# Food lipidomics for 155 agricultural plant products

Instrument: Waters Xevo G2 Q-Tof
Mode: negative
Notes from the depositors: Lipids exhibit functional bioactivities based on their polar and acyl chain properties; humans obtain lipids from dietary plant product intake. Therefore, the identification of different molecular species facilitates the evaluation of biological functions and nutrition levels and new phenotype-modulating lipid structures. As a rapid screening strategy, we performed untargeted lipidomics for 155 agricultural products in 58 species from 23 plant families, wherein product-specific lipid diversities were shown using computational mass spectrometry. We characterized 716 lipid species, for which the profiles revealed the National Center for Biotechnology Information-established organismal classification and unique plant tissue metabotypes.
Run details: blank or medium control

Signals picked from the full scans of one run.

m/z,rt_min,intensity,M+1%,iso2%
259.819,6.59,1.5e2,-,-
195.809,6.60,4.0e2,-,-
299.867,6.60,2.7e2,-,-
121.038,6.60,3.0e2,-,-
111.011,6.60,1.9e2,-,-
137.035,6.61,3.0e2,-,-
671.454,6.61,1.6e2,-,-
286.753,6.61,2.4e2,-,-
146.877,6.62,1.9e2,-,-
123.057,6.63,2.1e2,-,-
119.948,6.63,1.7e2,-,-
696.468,6.63,1.3e2,-,-
322.718,6.64,5.2e2,-,-
223.841,6.64,1.9e2,-,-
199.802,6.64,3.7e2,-,-
107.023,6.64,2.5e2,-,-
697.492,6.65,2.4e2,-,-
181.937,6.65,2.1e2,-,-
119.025,6.65,1.5e2,-,-
136.056,6.65,1.4e2,-,-
142.883,6.66,3.8e2,-,-
106.041,6.66,2.6e2,-,-
142.042,6.66,2.4e2,-,-
671.474,6.66,2.7e2,-,-
160.841,6.66,3.2e2,-,-
189.862,6.66,1.7e2,-,-
134.039,6.67,1.8e2,-,-
430.626,6.67,1.3e2,-,-
324.714,6.67,4.4e2,-,-
144.883,6.68,5.0e2,-,-
257.817,6.68,3.2e2,-,-
102.935,6.68,1.7e2,-,-
139.005,6.69,2.6e2,-,-
286.759,6.69,1.9e2,-,-
110.037,6.69,1.4e2,-,-
146.882,6.70,1.3e2,-,-
123.057,6.71,3.1e2,-,-
299.868,6.71,1.6e2,-,-
199.805,6.71,5.1e2,-,-
127.050,6.71,2.4e2,-,-
148.052,6.71,2.0e2,-,-
231.936,6.71,1.4e2,-,-
142.882,6.72,4.8e2,-,-
261.898,6.72,4.0e2,-,-
299.200,6.72,3.6e2,-,-
318.723,6.72,3.6e2,-,-
182.837,6.72,1.5e2,-,-
137.036,6.72,1.4e2,-,-
162.841,6.72,4.2e2,-,-
255.822,6.72,3.1e2,-,-
121.040,6.72,1.3e2,-,-
130.042,6.73,2.9e2,-,-
324.706,6.73,2.5e2,-,-
146.966,6.73,5.4e2,-,-
144.880,6.74,4.4e2,-,-
100.935,6.74,2.9e2,-,-
120.053,6.74,1.8e2,-,-
187.947,6.74,1.7e2,-,-
216.877,6.75,2.2e2,-,-
261.886,6.75,2.4e2,-,-
399.921,6.75,2.0e2,-,-
174.860,6.75,1.7e2,-,-
182.834,6.75,1.6e2,-,-
164.837,6.75,3.2e2,-,-
139.007,6.75,1.4e2,-,-
107.023,6.76,3.3e2,-,-
231.929,6.76,1.3e2,-,-
134.041,6.76,2.2e2,-,-
150.066,6.76,1.3e2,-,-
110.036,6.77,3.2e2,-,-
160.839,6.77,2.2e2,-,-
100.932,6.77,2.4e2,-,-
288.893,6.77,1.3e2,-,-
146.878,6.78,1.5e2,-,-
180.864,6.78,1.4e2,-,-
221.841,6.78,4.1e2,-,-
141.024,6.78,2.1e2,-,-
182.839,6.79,3.0e2,-,-
146.962,6.79,2.9e2,-,-
121.032,6.79,2.2e2,-,-
123.057,6.79,3.8e2,-,-
147.058,6.79,2.3e2,-,-
255.828,6.80,3.8e2,-,-
121.040,6.80,2.4e2,-,-
148.055,6.80,2.2e2,-,-
158.974,6.80,3.0e2,-,-
671.466,6.81,3.3e2,-,-
320.716,6.81,4.2e2,-,-
191.018,6.82,2.6e2,-,-
243.896,6.82,3.8e2,-,-
144.878,6.83,4.4e2,-,-
399.929,6.83,2.1e2,-,-
136.050,6.83,1.5e2,-,-
130.041,6.83,4.7e2,-,-
164.837,6.83,2.8e2,-,-
695.453,6.85,2.0e2,-,-
673.474,6.85,1.7e2,-,-
162.839,6.85,3.0e2,-,-
324.717,6.86,3.1e2,-,-
286.757,6.86,1.5e2,-,-
